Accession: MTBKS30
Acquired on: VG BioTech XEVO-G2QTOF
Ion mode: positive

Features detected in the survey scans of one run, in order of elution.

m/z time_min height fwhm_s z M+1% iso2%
495.215 3.24 3.2e2 9 - - -
155.105 3.24 2.7e2 10 - - -
213.122 3.24 2.5e2 13 - - -
180.101 3.26 7.1e2 8 - - -
457.078 3.26 6.5e2 4 - - -
301.130 3.26 5.6e2 6 - - -
565.209 3.26 5.6e2 4 1 54 -
121.062 3.26 2.8e2 10 - - -
91.054 3.26 2.6e2 4 - - -
169.087 3.26 2.0e2 9 - - -
133.048 3.28 8.0e2 4 - - -
127.038 3.28 7.2e2 12 - - -
205.086 3.28 6.8e2 4 - - -
85.028 3.28 5.5e2 8 - - -
253.106 3.28 4.6e2 4 - - -
843.272 3.28 3.8e2 4 - - -
446.203 3.28 3.6e2 4 - - -
211.165 3.28 2.6e2 8 - - -
434.150 3.28 1.4e2 8 - - -
559.200 3.28 1.3e2 14 - - -
1028.456 3.30 7.8e2 6 - - -
1040.404 3.30 6.9e2 5 - - -
140.070 3.30 6.3e2 7 - - -
472.253 3.30 3.6e2 6 - - -
369.193 3.30 3.0e2 12 - - -
253.147 3.30 1.6e2 5 - - -
474.187 3.30 1.2e2 10 - - -
303.126 3.32 4.3e2 11 - - -
422.161 3.32 2.0e2 10 - - -
169.123 3.32 1.9e2 9 - - -
422.236 3.33 9.0e2 7 - - -
273.180 3.33 8.7e2 9 - - -
209.116 3.33 8.0e2 13 - - -
481.182 3.33 7.1e2 6 - - -
343.176 3.33 3.7e2 6 - - -
176.151 3.37 8.7e2 6 - - -
422.199 3.37 8.0e2 11 - - -
308.091 3.37 3.8e2 8 - - -
171.102 3.37 3.2e2 12 - - -
199.131 3.37 2.0e2 8 - - -
153.090 3.37 2.0e2 13 - - -
185.118 3.37 1.7e2 16 - - -
133.100 3.39 7.5e2 6 - - -
109.099 3.39 2.2e2 11 - - -
181.089 3.39 1.9e2 12 - - -
151.111 3.41 8.4e2 4 - - -
179.033 3.41 5.5e2 4 - - -
470.229 3.41 2.5e2 10 - - -
442.126 3.41 2.3e2 8 - - -
211.133 3.41 2.2e2 16 - - -
110.020 3.41 2.1e2 13 - - -
265.143 3.41 1.4e2 24 - - -
389.211 3.43 3.4e2 8 - - -
656.285 3.43 2.9e2 9 - - -
130.965 3.43 2.9e2 30 - - -
401.158 3.43 1.9e2 6 - - -
125.095 3.43 1.8e2 13 - - -
151.074 3.44 8.4e2 5 - - -
643.288 3.44 4.1e2 13 - - -
139.074 3.44 2.7e2 8 - - -
182.984 3.44 2.0e2 10 - - -
393.145 3.44 1.8e2 10 - - -
329.109 3.46 8.8e2 6 - - -
113.060 3.46 8.7e2 5 - - -
95.084 3.46 8.3e2 4 - - -
147.115 3.46 6.0e2 12 - - -
219.173 3.46 5.9e2 15 - - -
123.079 3.46 5.6e2 6 - - -
119.083 3.46 4.4e2 10 - - -
165.089 3.46 3.7e2 7 - - -
121.101 3.46 3.5e2 21 - - -
435.155 3.46 3.3e2 13 - - -
217.157 3.46 2.6e2 25 - - -
240.155 3.46 1.9e2 10 - - -
549.259 3.50 4.0e2 8 - - -
167.107 3.50 3.2e2 21 - - -
431.229 3.50 2.7e2 5 - - -
312.123 3.50 2.7e2 12 - - -
217.160 3.50 2.2e2 12 - - -
111.018 3.50 1.9e2 6 - - -
473.210 3.50 1.6e2 10 - - -
481.172 3.50 1.6e2 11 - - -
705.195 3.50 1.3e2 7 - - -
137.098 3.52 4.5e2 6 - - -
843.245 3.52 1.8e2 6 - - -
181.121 3.54 2.3e2 16 - - -
590.282 3.54 2.2e2 23 - - -
654.265 3.54 2.0e2 11 - - -
436.124 3.54 1.9e2 5 - - -
707.175 3.54 1.7e2 11 - - -
1203.311 3.54 1.6e2 6 - - -
179.106 3.55 6.5e2 7 - - -
173.135 3.55 5.0e2 13 - - -
629.295 3.55 4.2e2 6 - - -
625.297 3.55 4.1e2 10 - - -
110.018 3.55 2.1e2 17 - - -
400.215 3.57 6.6e2 4 - - -
436.102 3.57 5.8e2 8 - - -
428.244 3.57 5.7e2 10 - - -
427.154 3.57 2.9e2 7 - - -
